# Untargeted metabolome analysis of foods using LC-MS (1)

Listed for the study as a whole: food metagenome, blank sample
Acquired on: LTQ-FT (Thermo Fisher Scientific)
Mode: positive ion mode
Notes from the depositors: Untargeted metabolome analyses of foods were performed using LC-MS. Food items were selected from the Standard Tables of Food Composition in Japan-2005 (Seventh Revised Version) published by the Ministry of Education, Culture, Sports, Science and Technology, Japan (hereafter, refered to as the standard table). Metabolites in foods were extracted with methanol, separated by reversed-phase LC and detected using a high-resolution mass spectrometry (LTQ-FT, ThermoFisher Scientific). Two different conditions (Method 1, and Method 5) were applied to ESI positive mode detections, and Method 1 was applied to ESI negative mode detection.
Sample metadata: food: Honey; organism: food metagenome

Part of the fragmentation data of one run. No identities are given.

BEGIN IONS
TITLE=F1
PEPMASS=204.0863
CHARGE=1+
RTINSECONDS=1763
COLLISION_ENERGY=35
186.026 44
167.975 100
162.084 4
156.012 24
149.994 8
143.988 11
138.004 31
125.910 27
113.971 56
95.918 16
END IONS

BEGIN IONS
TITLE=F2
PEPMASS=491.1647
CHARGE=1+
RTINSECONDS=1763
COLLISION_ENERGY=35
473.131 100
455.189 67
437.183 4
407.157 3
371.238 13
329.156 19
END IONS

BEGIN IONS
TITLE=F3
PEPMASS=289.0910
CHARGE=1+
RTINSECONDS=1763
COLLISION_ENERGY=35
280.063 41
271.129 100
253.087 44
241.001 9
229.286 6
227.146 5
222.962 7
210.936 6
199.082 11
194.994 3
193.085 9
154.903 5
126.954 41
96.901 3
94.920 3
END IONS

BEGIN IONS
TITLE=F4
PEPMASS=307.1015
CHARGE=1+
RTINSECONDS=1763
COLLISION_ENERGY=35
298.149 5
290.116 11
288.984 100
277.282 4
270.995 25
265.003 5
261.051 15
259.082 3
252.940 9
243.176 9
240.917 4
234.935 4
229.117 9
211.082 4
199.013 8
197.031 4
181.059 6
144.970 18
END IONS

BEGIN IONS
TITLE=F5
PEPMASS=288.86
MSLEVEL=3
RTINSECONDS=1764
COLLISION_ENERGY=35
271.199 58
243.394 12
235.087 100
144.823 39
142.893 21
END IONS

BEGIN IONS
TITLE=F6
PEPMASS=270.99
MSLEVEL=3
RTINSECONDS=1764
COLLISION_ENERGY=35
253.025 100
243.347 47
241.024 92
238.134 7
235.251 39
225.056 13
205.237 15
200.984 6
192.935 19
181.185 15
173.080 6
167.191 8
164.882 14
162.945 15
161.169 6
150.952 29
144.933 93
141.040 4
137.166 7
126.515 11
124.958 28
96.838 10
END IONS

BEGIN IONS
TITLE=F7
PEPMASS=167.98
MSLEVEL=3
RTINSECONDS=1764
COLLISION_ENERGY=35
149.956 62
137.978 19
126.944 9
126.034 86
122.065 12
109.952 100
END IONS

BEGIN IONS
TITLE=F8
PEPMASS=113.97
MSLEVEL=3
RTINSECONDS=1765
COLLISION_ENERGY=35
95.954 100
END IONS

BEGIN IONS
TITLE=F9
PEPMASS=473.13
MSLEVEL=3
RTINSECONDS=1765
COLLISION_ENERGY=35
455.238 100
437.292 9
347.264 8
329.231 17
312.206 3
END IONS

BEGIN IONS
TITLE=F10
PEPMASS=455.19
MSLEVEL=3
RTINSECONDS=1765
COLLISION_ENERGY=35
437.129 60
420.306 3
419.282 10
407.250 100
390.251 4
363.270 3
330.361 15
329.540 14
327.163 6
325.179 5
312.097 5
215.039 3
END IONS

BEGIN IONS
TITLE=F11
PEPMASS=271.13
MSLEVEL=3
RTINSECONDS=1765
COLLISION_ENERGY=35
256.600 10
253.040 100
243.081 6
241.189 8
235.142 80
229.080 4
228.455 4
225.092 5
222.820 13
214.991 8
211.351 19
202.844 6
193.152 5
184.866 12
182.905 24
181.191 7
165.009 11
161.256 11
154.748 13
153.356 8
143.152 6
127.063 4
121.005 7
85.054 4
81.214 9
END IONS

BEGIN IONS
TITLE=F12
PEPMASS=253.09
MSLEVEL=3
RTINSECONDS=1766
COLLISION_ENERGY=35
234.936 47
223.214 100
207.237 37
205.113 15
194.841 11
193.040 13
188.680 13
181.338 22
178.966 16
163.970 15
148.996 6
126.930 6
120.369 18
END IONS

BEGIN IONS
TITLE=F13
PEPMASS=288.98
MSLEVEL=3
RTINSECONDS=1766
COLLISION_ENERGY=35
271.119 63
253.081 100
246.916 8
243.275 12
241.205 26
229.897 10
229.075 32
227.054 8
217.315 19
215.023 83
201.014 20
195.172 6
187.146 35
154.275 11
144.969 28
133.108 25
122.972 11
END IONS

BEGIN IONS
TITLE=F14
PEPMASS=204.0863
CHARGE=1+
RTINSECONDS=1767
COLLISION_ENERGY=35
186.019 38
167.937 100
155.997 21
150.045 8
143.963 12
138.062 26
126.064 30
113.987 52
95.974 20
END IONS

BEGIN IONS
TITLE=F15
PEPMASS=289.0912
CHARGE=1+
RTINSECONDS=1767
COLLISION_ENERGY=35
280.050 30
271.778 5
271.013 100
252.905 35
247.041 3
243.042 7
235.020 5
229.101 5
224.816 5
223.029 20
210.843 11
200.887 6
192.966 3
182.096 4
180.946 4
168.887 7
145.017 12
126.979 35
126.027 3
109.019 3
END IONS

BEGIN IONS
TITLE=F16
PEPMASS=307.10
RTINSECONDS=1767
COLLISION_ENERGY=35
298.299 6
290.068 4
289.059 100
279.336 8
278.723 10
271.860 3
271.068 44
265.165 3
263.119 7
261.031 20
253.051 8
241.049 10
228.997 7
226.887 4
219.043 5
199.069 5
180.986 6
162.844 3
144.943 41
126.850 9
END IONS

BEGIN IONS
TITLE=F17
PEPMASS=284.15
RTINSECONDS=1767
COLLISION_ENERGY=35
266.163 100
END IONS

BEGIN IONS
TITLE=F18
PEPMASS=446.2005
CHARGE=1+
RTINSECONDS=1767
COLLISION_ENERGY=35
428.315 100
410.455 4
266.315 5
END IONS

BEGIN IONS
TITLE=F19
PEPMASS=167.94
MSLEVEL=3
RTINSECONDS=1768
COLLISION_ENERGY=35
150.015 64
137.965 22
126.926 3
125.972 73
122.051 11
109.990 100
98.081 4
END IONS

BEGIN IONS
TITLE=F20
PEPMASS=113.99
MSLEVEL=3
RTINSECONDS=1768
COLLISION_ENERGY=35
95.956 100
END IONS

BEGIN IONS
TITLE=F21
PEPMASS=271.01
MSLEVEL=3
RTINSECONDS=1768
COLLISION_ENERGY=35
254.349 4
253.056 100
243.120 17
235.053 37
225.132 3
223.025 5
211.407 10
204.982 3
193.047 7
183.269 4
181.172 9
179.132 9
174.859 4
169.262 10
138.895 7
127.030 29
123.748 6
120.999 4
97.285 7
END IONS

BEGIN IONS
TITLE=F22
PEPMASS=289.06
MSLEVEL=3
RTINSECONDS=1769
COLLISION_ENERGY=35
271.205 100
261.402 18
247.184 36
214.187 14
193.378 18
181.304 20
169.097 23
END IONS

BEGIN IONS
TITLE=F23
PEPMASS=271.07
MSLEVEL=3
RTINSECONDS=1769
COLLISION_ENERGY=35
253.000 56
242.983 63
239.245 25
227.216 100
211.022 36
194.919 18
190.865 24
187.169 11
181.067 11
165.840 28
151.028 57
127.029 87
96.806 19
END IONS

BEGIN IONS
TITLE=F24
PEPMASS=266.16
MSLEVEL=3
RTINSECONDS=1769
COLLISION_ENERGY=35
248.218 100
230.188 7
200.047 6
188.149 5
175.970 8
164.095 6
134.053 27
121.968 5
116.967 5
104.951 15
END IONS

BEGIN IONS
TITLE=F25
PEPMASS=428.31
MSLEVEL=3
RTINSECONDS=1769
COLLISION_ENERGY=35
410.194 50
392.289 3
266.244 100
250.347 3
248.164 29
END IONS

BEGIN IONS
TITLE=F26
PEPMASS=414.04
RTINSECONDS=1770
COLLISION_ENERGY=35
396.489 4
395.863 27
383.898 3
324.094 100
294.148 18
END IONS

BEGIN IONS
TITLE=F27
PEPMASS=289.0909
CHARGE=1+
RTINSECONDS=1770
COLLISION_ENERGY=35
280.163 15
271.084 100
260.857 7
259.012 5
253.121 33
243.065 10
241.112 4
228.891 4
222.878 10
211.093 5
208.017 3
199.063 10
193.045 9
180.909 3
169.005 8
162.892 5
154.969 5
144.924 9
127.011 50
END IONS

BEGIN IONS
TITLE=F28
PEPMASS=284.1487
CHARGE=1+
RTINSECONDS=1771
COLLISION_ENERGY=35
266.165 100
END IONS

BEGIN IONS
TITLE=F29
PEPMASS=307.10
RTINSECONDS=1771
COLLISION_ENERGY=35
290.062 4
288.958 100
279.316 5
274.334 7
270.964 24
261.041 12
252.851 6
247.144 3
246.204 4
242.927 6
241.146 6
229.073 3
225.089 4
199.003 4
181.104 4
161.089 3
145.031 22
END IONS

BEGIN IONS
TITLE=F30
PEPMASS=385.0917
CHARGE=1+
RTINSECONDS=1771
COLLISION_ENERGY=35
367.009 100
349.115 51
348.420 6
330.907 5
324.966 76
306.978 8
300.942 3
295.005 90
277.031 51
264.914 10
259.014 13
END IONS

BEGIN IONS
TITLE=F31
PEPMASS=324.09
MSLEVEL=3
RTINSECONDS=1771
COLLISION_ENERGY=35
305.917 45
287.952 100
269.834 5
257.908 12
251.896 6
240.180 5
233.892 71
227.909 3
215.885 9
204.166 6
197.704 3
186.047 10
END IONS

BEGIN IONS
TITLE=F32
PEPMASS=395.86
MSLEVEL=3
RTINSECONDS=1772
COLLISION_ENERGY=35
258.362 100
END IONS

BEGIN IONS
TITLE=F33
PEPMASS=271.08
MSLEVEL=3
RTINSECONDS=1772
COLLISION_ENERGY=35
252.968 100
236.628 8
235.107 11
229.189 17
227.963 8
225.342 6
223.130 16
211.062 47
199.204 11
194.839 9
189.598 13
161.313 27
150.167 5
145.059 24
139.240 17
122.798 6
104.776 12
END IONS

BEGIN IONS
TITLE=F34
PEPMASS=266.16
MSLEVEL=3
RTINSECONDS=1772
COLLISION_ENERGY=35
248.202 100
230.154 5
206.008 5
200.129 6
188.138 7
176.176 12
164.153 3
145.974 5
134.092 27
122.047 8
104.980 13
END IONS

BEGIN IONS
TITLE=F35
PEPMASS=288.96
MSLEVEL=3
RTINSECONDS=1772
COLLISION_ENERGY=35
272.365 9
271.006 100
261.029 62
260.038 7
259.129 6
253.078 20
243.012 73
241.351 28
238.059 30
229.107 13
210.786 8
189.330 14
185.021 19
156.925 20
153.128 6
144.942 8
135.133 8
96.680 6
END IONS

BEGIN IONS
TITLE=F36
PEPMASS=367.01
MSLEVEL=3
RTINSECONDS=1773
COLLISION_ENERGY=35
348.974 100
337.332 11
331.141 8
321.206 4
318.888 8
306.919 4
300.833 7
277.045 20
264.496 4
259.075 9
END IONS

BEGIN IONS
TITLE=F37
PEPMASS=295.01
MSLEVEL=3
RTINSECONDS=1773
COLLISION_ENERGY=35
276.965 100
264.941 25
233.130 10
END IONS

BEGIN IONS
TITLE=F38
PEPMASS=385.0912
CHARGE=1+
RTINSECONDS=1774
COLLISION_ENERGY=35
366.959 100
350.119 4
349.028 44
336.823 5
325.049 69
307.104 4
294.983 73
276.935 38
264.807 5
259.009 8
END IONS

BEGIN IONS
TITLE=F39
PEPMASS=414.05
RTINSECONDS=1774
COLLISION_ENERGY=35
404.759 12
395.951 47
377.898 7
371.217 4
367.322 4
360.405 5
353.427 5
347.821 6
342.178 3
324.032 100
293.991 14
END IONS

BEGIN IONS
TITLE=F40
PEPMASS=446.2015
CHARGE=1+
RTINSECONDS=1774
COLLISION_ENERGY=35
436.885 5
428.248 100
410.293 4
END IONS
